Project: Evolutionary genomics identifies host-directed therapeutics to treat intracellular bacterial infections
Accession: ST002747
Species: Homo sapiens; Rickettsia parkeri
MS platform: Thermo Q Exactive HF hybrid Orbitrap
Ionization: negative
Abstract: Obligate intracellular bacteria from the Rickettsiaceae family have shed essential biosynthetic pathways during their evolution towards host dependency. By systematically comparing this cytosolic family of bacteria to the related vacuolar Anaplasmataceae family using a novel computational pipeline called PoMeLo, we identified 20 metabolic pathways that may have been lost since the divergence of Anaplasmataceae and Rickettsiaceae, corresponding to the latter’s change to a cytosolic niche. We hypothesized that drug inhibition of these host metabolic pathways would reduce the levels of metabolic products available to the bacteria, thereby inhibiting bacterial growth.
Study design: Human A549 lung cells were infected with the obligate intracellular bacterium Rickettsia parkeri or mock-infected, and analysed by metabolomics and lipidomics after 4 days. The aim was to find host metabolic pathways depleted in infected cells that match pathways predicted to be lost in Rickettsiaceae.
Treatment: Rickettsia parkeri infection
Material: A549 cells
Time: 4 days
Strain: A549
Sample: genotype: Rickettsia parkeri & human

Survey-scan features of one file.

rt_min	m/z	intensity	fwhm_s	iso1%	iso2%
3.36	276.062	3.9e5	9	-	-
3.36	378.945	3.3e5	9	14	88
3.36	343.976	2.0e5	8	-	-
3.36	393.134	1.8e5	11	-	-
3.36	303.081	1.5e5	11	-	-
3.36	459.196	1.3e5	7	-	-
3.36	382.939	1.1e5	8	-	-
3.36	342.968	1.1e5	10	-	-
3.36	218.091	1.1e5	8	-	-
3.37	116.035	3.2e5	15	-	-
3.37	278.059	1.2e5	14	-	-
3.37	218.094	1.0e5	6	-	-
3.38	90.028	8.7e5	2	-	-
3.39	171.947	4.8e5	5	-	-
3.40	133.031	8.1e5	4	-	-
3.40	203.035	6.6e5	5	17	28
3.40	202.038	5.2e5	4	-	-
3.40	159.028	2.7e5	5	-	-
3.40	132.035	2.1e5	5	-	-
3.40	255.083	1.6e5	11	-	-
3.40	177.038	2.3e5	4	-	-
3.40	146.082	1.7e5	9	-	-
3.41	315.125	4.9e5	6	-	-
3.41	308.135	4.7e5	7	-	-
3.41	245.060	3.3e5	12	-	-
3.41	275.056	2.0e5	12	-	-
3.41	158.031	1.5e5	5	-	-
3.41	334.131	1.5e5	4	-	-
3.42	143.035	1.9e5	20	-	-
3.42	286.037	1.3e5	6	-	-
3.42	195.049	1.0e5	5	-	-
3.42	274.059	1.5e5	8	-	-
3.42	223.020	1.2e5	4	-	-
3.42	187.031	1.2e5	2	-	-
3.42	251.863	1.0e5	4	-	-
3.43	330.117	2.4e5	7	-	-
3.43	237.005	2.3e5	7	25	-
3.44	231.050	1.4e5	2	-	-
3.45	99.926	5.9e5	38	-	-
3.45	303.070	1.6e5	2	-	-
3.45	178.037	1.3e5	2	-	-
3.45	89.261	1.2e5	4	-	-
3.45	200.998	1.2e5	33	-	-
3.45	245.973	1.2e5	7	-	-
3.46	89.262	3.4e5	5	-	-
3.46	125.001	2.4e5	18	-	-
3.46	186.997	3.7e5	5	-	-
3.46	234.976	1.3e5	7	-	-
3.46	307.002	1.2e5	4	-	-
3.47	233.155	3.5e5	231	-	-
3.47	90.012	2.8e5	11	-	-
3.47	71.014	2.6e5	8	-	-
3.47	148.980	2.3e5	4	-	-
3.47	253.064	2.1e5	10	-	-
3.47	205.052	1.9e5	10	-	-
3.47	155.952	1.7e5	10	-	-
3.47	245.966	1.6e5	7	-	-
3.47	187.061	1.6e5	9	-	-
3.47	283.030	1.3e5	5	-	-
3.48	135.027	1.3e6	12	-	-
3.48	278.981	4.8e5	17	-	-
3.48	134.031	3.7e5	12	-	-
3.48	192.998	3.1e5	9	-	-
3.48	291.007	3.0e5	12	-	-
3.48	135.030	2.7e5	12	-	-
3.48	220.101	2.2e5	7	-	-
3.48	175.009	1.7e5	9	-	-
3.48	90.013	1.6e5	6	-	-
3.48	249.866	1.5e5	5	-	-
3.48	191.013	1.4e5	3	-	-
3.48	230.052	1.4e5	15	-	-
3.48	236.093	1.3e5	4	-	-
3.48	288.986	1.1e5	5	-	-
3.48	233.045	4.4e5	17	-	-
3.48	127.001	1.9e5	12	-	-
3.48	100.004	1.5e5	36	-	-
3.48	101.024	1.3e5	4	-	-
3.49	68.996	4.1e5	12	-	-
3.49	213.078	1.8e5	8	-	-
3.49	185.012	1.6e5	14	-	-
3.49	93.008	1.5e5	132	-	-
3.51	87.009	9.7e5	19	-	-
3.51	187.047	5.5e5	6	-	-
3.51	137.065	3.6e5	9	-	-
3.51	88.788	3.0e5	9	-	-
3.51	94.049	2.4e5	9	-	-
3.51	214.946	1.6e5	6	-	-
3.51	405.017	1.1e5	7	-	-
3.51	228.070	5.2e5	10	-	-
3.51	187.088	4.8e5	10	-	-
3.51	241.974	2.2e5	21	-	-
3.51	308.998	1.8e5	9	-	-
3.52	168.067	1.4e5	7	-	-
3.53	173.012	3.4e5	7	-	-
3.53	72.993	2.1e5	9	-	-
3.53	279.068	2.0e5	12	-	-
3.53	312.066	2.0e5	8	-	-
3.53	186.040	1.6e5	6	-	-
3.53	190.949	1.3e5	4	-	-
3.53	194.994	1.2e5	4	-	-
3.53	180.059	1.0e5	8	-	-
3.53	91.005	2.1e5	4	-	-
3.53	251.863	1.4e5	6	-	-
3.53	188.050	1.2e5	8	-	-
3.53	114.998	1.1e5	11	-	-
3.54	138.033	2.2e5	7	-	-
3.54	373.010	1.8e5	10	-	-
3.54	186.092	1.6e5	10	-	-
3.54	185.998	1.3e5	12	-	-
3.54	92.032	1.2e5	5	-	-
3.54	286.037	1.0e5	4	-	-
3.55	188.949	1.2e6	22	-	-
3.55	160.030	5.7e5	14	-	-
3.55	244.968	5.5e5	5	-	-
3.55	94.995	4.6e5	39	-	-
3.55	232.048	3.3e5	25	-	-
3.55	229.952	2.9e5	19	-	-
3.55	250.995	1.2e5	12	-	-
3.55	251.029	1.1e5	8	-	-
3.55	113.008	1.0e5	15	-	-
3.56	232.975	9.3e5	17	-	-
3.56	231.967	4.5e5	17	-	-
3.56	323.007	3.5e5	14	-	-
3.56	138.020	1.6e5	11	-	-
3.56	132.923	1.5e5	4	-	-
3.56	351.009	1.4e5	6	-	-
3.56	223.020	1.2e5	7	-	-
3.56	303.070	1.1e5	10	-	-
3.56	217.012	3.5e5	18	-	-
3.56	133.051	1.9e5	10	-	-
3.57	157.012	7.2e5	24	-	-
3.57	153.067	2.9e5	8	-	-
3.57	115.043	1.2e5	17	-	-
3.57	423.008	1.0e5	5	-	-
3.58	319.094	2.0e5	8	-	-
3.58	183.066	1.2e5	5	-	-
3.58	144.959	2.3e5	14	-	-
3.59	187.049	4.1e5	9	-	-
3.59	283.030	1.2e5	12	-	-
3.60	127.001	2.1e5	16	-	-
3.60	187.052	1.8e5	3	-	-
3.60	288.986	1.3e5	10	-	-
3.61	236.009	1.3e5	7	-	-
3.62	119.947	1.2e5	8	-	-
3.62	144.030	1.3e5	12	-	-
3.65	94.925	1.4e5	9	-	-
3.65	319.002	1.2e5	6	-	-
3.65	122.894	1.1e5	5	-	-
3.65	239.003	2.8e5	19	-	-
3.65	174.002	1.7e5	19	-	-
3.65	217.883	1.2e5	12	-	-
3.65	337.030	1.2e5	2	-	-
3.65	157.863	1.1e5	3	-	-
3.67	213.889	9.0e5	21	-	-
3.67	146.983	4.6e5	17	-	-
3.67	180.917	1.7e5	19	-	-
3.67	101.934	1.7e5	30	-	-
3.67	134.895	1.2e5	9	-	-
3.67	112.963	1.1e5	6	-	-
3.67	215.886	5.8e5	19	-	-
3.67	178.920	4.4e5	22	-	-
3.67	251.863	1.8e5	9	-	-
3.67	127.870	1.7e5	4	-	-
3.67	249.866	1.4e5	10	-	-
3.67	141.056	1.2e5	5	-	-
3.67	159.028	1.1e5	12	-	-
3.67	268.952	1.1e5	6	-	-
3.67	227.060	1.0e5	5	-	-
3.68	203.050	2.5e5	9	-	-
3.68	405.017	1.1e5	25	-	-
3.69	125.873	1.8e5	19	-	-
3.69	182.988	1.0e5	35	-	-
3.69	92.928	2.0e5	7	-	-
3.69	187.090	2.0e5	5	-	-
3.69	341.004	1.7e5	30	-	-
3.70	102.957	1.2e5	5	-	-
3.70	180.973	1.2e5	4	-	-
3.70	132.035	1.1e5	13	-	-
3.71	321.076	2.8e5	8	-	-
3.71	179.034	2.1e5	21	-	-
3.71	199.072	2.0e5	6	-	-
3.71	185.057	6.6e5	12	-	-
3.71	183.066	1.0e5	8	-	-
3.75	187.049	1.5e5	5	-	-
3.76	73.029	1.3e6	2	-	-
3.76	101.024	1.1e5	20	-	-
3.77	267.021	4.9e5	15	-	-
3.77	142.051	1.2e5	16	-	-
3.77	289.003	1.1e5	16	-	-
3.78	229.033	5.1e5	8	-	-
3.79	259.962	1.1e5	15	-	-
3.79	391.886	1.0e5	10	-	-
3.80	117.014	7.6e5	2	-	-
3.80	91.019	2.7e5	9	-	-
3.80	117.012	3.3e5	3	-	-
3.80	117.027	2.9e5	6	-	-
3.80	294.040	2.5e5	14	-	-
3.81	260.970	4.0e5	19	-	-
3.81	269.018	1.9e5	11	-	-
3.81	118.025	1.4e5	4	-	-
